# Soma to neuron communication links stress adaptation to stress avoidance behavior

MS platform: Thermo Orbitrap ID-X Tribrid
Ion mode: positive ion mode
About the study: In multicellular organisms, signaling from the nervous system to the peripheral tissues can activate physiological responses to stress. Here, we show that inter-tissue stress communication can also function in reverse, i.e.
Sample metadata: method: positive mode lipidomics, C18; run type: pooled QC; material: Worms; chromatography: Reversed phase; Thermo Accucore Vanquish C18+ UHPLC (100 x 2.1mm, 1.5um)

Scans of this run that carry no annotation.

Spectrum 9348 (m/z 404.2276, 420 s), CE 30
    88.1119   999
    139.9620   709
    291.7199   854
    314.2352   696

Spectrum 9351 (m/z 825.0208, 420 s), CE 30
    93.0697   37
    146.9816   699
    184.0730   218
    619.4708   72
    641.4534   999
    642.4567   449
    765.4448   198
    766.4492   100

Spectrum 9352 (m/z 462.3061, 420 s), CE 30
    51.7585   818
    59.0604   952
    73.3847   664
    88.1123   999
    139.0753   758
    166.2729   757
    341.5620   803

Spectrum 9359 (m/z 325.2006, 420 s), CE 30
    52.9889   937
    67.9256   999
    94.9989   906
    214.7915   866

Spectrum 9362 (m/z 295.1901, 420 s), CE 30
    76.4668   999

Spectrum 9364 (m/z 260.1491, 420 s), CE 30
    62.8386   780
    106.2040   710
    112.5779   818
    152.4589   834
    245.5690   999

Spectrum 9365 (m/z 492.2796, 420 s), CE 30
    88.1123   716
    102.1275   999
    171.0546   691
    462.7960   632

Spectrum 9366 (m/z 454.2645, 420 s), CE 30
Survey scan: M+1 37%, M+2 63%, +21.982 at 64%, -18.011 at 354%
    82.9416   825
    88.1122   999
    111.9293   850
    118.1356   966

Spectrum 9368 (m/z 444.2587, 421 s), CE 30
    88.1121   999
    124.8878   874
    254.7412   724
    282.2017   779
    384.2671   649

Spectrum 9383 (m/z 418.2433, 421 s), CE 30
    58.0229   888
    66.3382   816
    88.1563   803
    161.0877   999
    214.4469   895
    260.3619   870

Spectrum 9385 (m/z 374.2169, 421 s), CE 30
    51.9504   898
    87.0408   999
    104.0261   968
    164.8711   868

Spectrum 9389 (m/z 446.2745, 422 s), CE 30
    50.0332   498
    70.8877   482
    88.1119   999
    386.3441   899
    404.7148   537

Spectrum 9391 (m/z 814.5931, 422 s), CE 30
    86.0963   53
    124.9999   30
    146.9821   38
    184.0731   999
    185.0776   38
    642.4577   32

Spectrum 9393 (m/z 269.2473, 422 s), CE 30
    66.7352   999
    109.0641   886
    146.6163   777
    147.0410   861
    219.2814   874

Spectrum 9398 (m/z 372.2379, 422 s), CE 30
    74.0045   464
    88.1119   999
    237.1413   668
    353.1508   557

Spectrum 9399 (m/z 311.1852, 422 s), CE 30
    56.2153   999
    56.6515   739
    57.8206   670
    66.8253   596
    68.5054   634
    69.0700   630
    102.6288   617
    125.8350   574

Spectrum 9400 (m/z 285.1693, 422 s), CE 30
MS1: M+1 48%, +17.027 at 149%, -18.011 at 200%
    62.7112   729
    68.9191   739
    84.1350   679
    123.7566   784
    157.9247   811
    241.6412   999

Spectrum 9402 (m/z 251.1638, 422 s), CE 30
    61.1666   880
    69.6347   891
    124.8258   999

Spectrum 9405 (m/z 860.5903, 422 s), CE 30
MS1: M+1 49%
    184.0731   999
    802.5381   50

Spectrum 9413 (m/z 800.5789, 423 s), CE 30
    86.0962   52
    146.9818   65
    184.0523   54
    184.0731   999
    617.4480   59

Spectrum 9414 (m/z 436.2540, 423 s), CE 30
    76.0797   375
    137.0350   342
    149.0236   999
    189.8617   383

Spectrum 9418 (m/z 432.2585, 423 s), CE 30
    88.1121   999
    173.2074   427
    267.0291   444
    288.1987   445
    369.4314   428

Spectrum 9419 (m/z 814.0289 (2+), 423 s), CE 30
    184.0731   999
    185.0760   51
    641.4528   91
    642.4574   38
    765.4476   40

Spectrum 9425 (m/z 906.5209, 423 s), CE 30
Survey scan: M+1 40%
    146.9821   355
    184.0726   205
    206.7936   95
    277.1003   100
    641.4536   999
    642.4623   98
    657.3530   96
    765.4500   335
    824.5267   336

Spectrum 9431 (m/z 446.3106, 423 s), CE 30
    51.5675   959
    110.7097   999
    174.5843   990

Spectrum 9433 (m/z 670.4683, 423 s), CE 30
    97.0347   539
    119.0858   999
    122.8541   545
    144.0481   531
    206.8264   516
    253.2959   625
    467.6731   539
    470.4567   599

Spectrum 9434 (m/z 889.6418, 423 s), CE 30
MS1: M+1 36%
    129.9708   199
    184.0741   999
    510.0338   297
    515.0471   255

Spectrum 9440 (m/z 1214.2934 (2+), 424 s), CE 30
    173.0001   43
    184.0731   999
    185.0789   63
    500.3120   50
    524.3148   190
    641.4543   375
    642.4610   151
    765.4464   185
    802.5341   81
    824.5129   227
    825.5237   81

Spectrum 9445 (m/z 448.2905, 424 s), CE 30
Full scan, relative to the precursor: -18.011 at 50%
    54.3226   511
    62.1446   463
    88.1119   999
    89.6066   459
    106.4952   460
    113.4662   490

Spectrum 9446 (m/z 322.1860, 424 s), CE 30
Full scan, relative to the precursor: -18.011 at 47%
    67.8910   872
    69.3410   961
    80.8315   912
    83.1153   836
    112.6274   890
    216.0354   891
    217.7278   999

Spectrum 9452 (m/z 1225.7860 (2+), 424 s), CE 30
    184.0735   82
    195.5461   40
    198.0892   66
    332.5637   48
    439.6161   46
    444.1293   40
    641.4535   999
    642.4554   306
    643.4647   77
    765.4472   405
    766.4499   186
    824.5225   446
    825.5219   300

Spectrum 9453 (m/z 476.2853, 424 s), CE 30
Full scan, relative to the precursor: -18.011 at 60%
    51.8005   767
    58.5244   654
    88.1118   999
    104.7940   642
    246.4973   657
    445.7473   731

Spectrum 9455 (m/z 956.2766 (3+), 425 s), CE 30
    202.1077   203
    216.1228   419
    285.1814   173
    476.3133   59
    485.2837   108
    517.3477   56
    567.8664   78
    568.3600   62
    574.3689   63
    618.4187   65
    674.9194   82
    768.4882   75
    817.8789   71
    855.2224   67
    884.5718   85
    884.9043   63
    956.2833   999
    1052.6550   62
    1200.7769   70
    1284.3383   76
    1284.7784   61
    1720.1052   84

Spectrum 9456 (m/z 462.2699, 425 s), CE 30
    78.8747   614
    102.1273   999
    148.1387   714
    255.2298   702

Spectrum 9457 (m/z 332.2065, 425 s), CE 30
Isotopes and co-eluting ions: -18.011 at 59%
    60.2086   798
    70.8738   946
    87.5995   960
    88.1119   957
    165.0880   866
    249.7040   999

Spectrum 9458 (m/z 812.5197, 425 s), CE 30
    86.0961   84
    146.9817   96
    184.0731   999
    629.4525   120

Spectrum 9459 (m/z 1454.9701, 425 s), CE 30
    184.0736   999
    234.9142   183
    790.9826   196
    1000.3592   194
    1153.8030   240
    1232.6366   165

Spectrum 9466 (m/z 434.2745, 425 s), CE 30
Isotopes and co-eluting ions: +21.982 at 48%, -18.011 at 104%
    88.1119   999
    97.0649   642
    98.1260   751
    205.0781   619
    235.2524   779

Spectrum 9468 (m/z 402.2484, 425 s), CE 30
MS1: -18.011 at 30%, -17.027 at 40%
    70.8782   616
    88.1122   999
    89.1187   759
    378.8224   665

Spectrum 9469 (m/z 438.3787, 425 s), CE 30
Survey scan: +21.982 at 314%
    78.0127   529
    89.0594   895
    133.0859   999
    328.3545   520

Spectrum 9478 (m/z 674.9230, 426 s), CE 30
    84.0810   279
    84.1145   262
    123.1170   642
    184.0737   297
    202.1075   877
    203.2554   291
    216.1229   999

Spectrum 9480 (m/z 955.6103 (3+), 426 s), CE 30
    202.1080   451
    216.1223   999
    284.1884   186
    285.1835   495
    298.2018   194
    367.2616   183
    375.7677   174
    476.3192   196
    485.2866   273
    500.3043   179
    517.8549   173
    567.3663   168
    568.3707   164
    617.9105   270
    618.4116   186
    675.4199   174
    768.4663   300
    817.8824   222
    855.5410   239
    957.2951   274
    1051.6329   189
    1284.8190   309

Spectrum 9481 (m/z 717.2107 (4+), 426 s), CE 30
    202.1075   210
    213.9392   73
    216.1241   275
    218.2718   75
    334.7292   98
    375.7650   140
    391.7426   174
    426.2734   153
    476.3174   121
    476.8174   109
    485.2884   89
    568.3584   103
    591.3093   89
    654.4886   94
    692.4348   130
    717.2111   999
    1001.1399   111

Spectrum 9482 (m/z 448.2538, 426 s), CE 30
    88.1120   999
    99.0442   665
    101.8836   533
    259.8542   455
    354.7895   523

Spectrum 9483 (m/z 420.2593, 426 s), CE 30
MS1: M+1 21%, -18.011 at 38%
    57.9853   719
    60.0804   738
    88.1117   891
    159.2098   794
    341.1774   999

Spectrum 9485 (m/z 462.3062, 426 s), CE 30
    54.9570   627
    88.1122   999
    309.7714   688
    433.0997   652

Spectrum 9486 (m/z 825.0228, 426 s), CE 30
    93.0698   31
    146.9816   652
    184.0732   195
    335.2573   32
    487.2219   42
    619.4715   73
    620.4740   33
    641.4536   999
    642.4570   438
    765.4455   186
    766.4491   94

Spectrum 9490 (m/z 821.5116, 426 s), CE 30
    86.0962   108
    184.0730   999
    402.3501   44
    436.8251   47
    500.3133   75
    524.3156   88

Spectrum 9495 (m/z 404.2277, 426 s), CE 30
    57.2278   883
    61.1413   999
    62.7584   895
    65.2840   871
    142.9202   919
    247.8836   878

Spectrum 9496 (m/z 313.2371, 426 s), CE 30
    51.1587   796
    57.3889   788
    60.5829   846
    62.6781   999
    70.8602   858
    73.1513   938
    274.5336   901
    275.2366   915
    297.7053   775

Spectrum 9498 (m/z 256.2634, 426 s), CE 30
    61.0242   245
    70.9657   201
    111.0444   275
    244.2412   233
    256.2637   999

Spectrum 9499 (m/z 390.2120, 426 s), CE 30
    61.5590   100
    62.1249   122
    64.7826   117
    69.6796   110
    77.4314   127
    82.7352   117
    88.1120   149
    149.0229   999
    261.7392   114

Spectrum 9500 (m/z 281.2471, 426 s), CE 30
    59.0747   588
    61.0016   587
    73.9767   749
    89.9979   632
    104.9923   999
    206.1504   624

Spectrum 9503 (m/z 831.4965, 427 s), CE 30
    184.0731   999
    185.0767   116
    186.0790   32
    500.3142   35
    524.3083   37

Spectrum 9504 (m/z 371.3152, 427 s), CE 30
    53.8583   349
    64.2092   388
    74.2347   376
    110.4494   394
    129.0546   999
    133.5466   349
    171.3728   392
    329.9687   353

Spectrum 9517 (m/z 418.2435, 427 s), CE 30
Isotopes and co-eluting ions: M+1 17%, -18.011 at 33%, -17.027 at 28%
    86.3436   506
    88.1119   999
    208.4078   524
    295.1640   488

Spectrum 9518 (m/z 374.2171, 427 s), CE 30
    59.0604   751
    75.0932   679
    77.4885   644
    88.1120   999
    94.1718   708
    99.4604   676
    225.4785   712

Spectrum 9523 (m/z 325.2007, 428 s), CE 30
    87.4370   716
    87.8295   781
    109.1012   644
    123.0805   999
    123.5835   703
    140.4222   639
    166.0131   675
    185.6685   678
    195.5814   763

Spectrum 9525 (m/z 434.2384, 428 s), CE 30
    88.1119   999
    97.0648   519
    254.0516   579
    307.4661   451

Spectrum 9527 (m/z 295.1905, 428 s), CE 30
    153.1090   999

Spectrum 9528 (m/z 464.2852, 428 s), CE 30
    53.1121   695
    54.4542   675
    64.4647   619
    67.2584   683
    67.6091   671
    70.5228   763
    71.2284   619
    73.3017   640
    74.0961   999
    87.0871   700
    101.3369   701
    277.5977   731

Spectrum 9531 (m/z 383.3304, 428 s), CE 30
    57.3986   209
    147.4641   209
    225.2694   239
    383.3320   999

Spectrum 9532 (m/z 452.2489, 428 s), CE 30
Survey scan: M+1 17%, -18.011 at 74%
    51.3838   946
    52.2257   818
    56.8405   915
    60.0548   928
    76.8602   927
    82.2838   950
    82.4227   876
    113.2578   948
    153.0844   931
    184.4451   976
    324.1028   999
